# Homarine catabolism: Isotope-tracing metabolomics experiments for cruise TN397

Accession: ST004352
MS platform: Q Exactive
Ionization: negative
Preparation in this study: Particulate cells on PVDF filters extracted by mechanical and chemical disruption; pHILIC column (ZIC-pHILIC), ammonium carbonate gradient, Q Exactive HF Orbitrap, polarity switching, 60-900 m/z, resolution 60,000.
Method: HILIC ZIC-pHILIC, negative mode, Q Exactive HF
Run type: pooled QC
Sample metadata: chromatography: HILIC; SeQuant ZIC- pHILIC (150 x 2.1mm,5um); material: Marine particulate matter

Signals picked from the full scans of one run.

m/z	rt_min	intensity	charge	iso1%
126.0299	6.31	9.9e4	-	-
187.0730	6.31	9.8e4	-	-
213.0883	6.31	9.2e4	-	-
93.0446	6.31	8.7e4	-	-
100.0028	6.31	8.7e4	-	-
146.0543	6.31	8.6e4	-	-
101.0345	6.31	8.3e4	-	-
96.0192	6.31	7.8e4	-	-
151.0505	6.31	7.5e4	-	-
176.0571	6.31	7.2e4	-	-
201.0776	6.31	6.9e4	-	-
191.0566	6.31	6.7e4	-	-
210.0782	6.31	6.6e4	-	-
137.0709	6.31	6.6e4	-	-
193.0725	6.31	6.4e4	-	-
176.0934	6.31	6.3e4	-	-
125.0709	6.31	6.3e4	-	-
154.0613	6.31	6.2e4	-	-
169.0512	6.31	6.1e4	-	-
243.0997	6.31	6.0e4	-	-
177.0408	6.31	5.6e4	-	-
180.0776	6.31	5.4e4	-	-
137.0540	6.31	5.1e4	-	-
200.0572	6.31	5.1e4	-	-
172.0066	6.32	2.3e5	-	-
114.9352	6.32	9.7e4	-	-
96.0443	6.32	6.6e4	-	-
251.0785	6.34	5.8e4	-	-
61.0017	6.35	1.9e5	-	-
114.0549	6.35	4.1e4	-	-
61.0368	6.37	7.7e4	-	-
222.9697	6.38	4.3e4	-	-
117.0447	6.40	8.2e4	-	-
213.0885	6.40	7.5e4	-	-
134.0588	6.40	6.3e4	-	-
116.0342	6.40	5.4e4	-	-
122.0236	6.40	5.1e4	-	-
115.0138	6.41	4.7e4	-	-
123.0189	6.44	6.8e4	-	-
164.0457	6.47	1.3e5	-	-
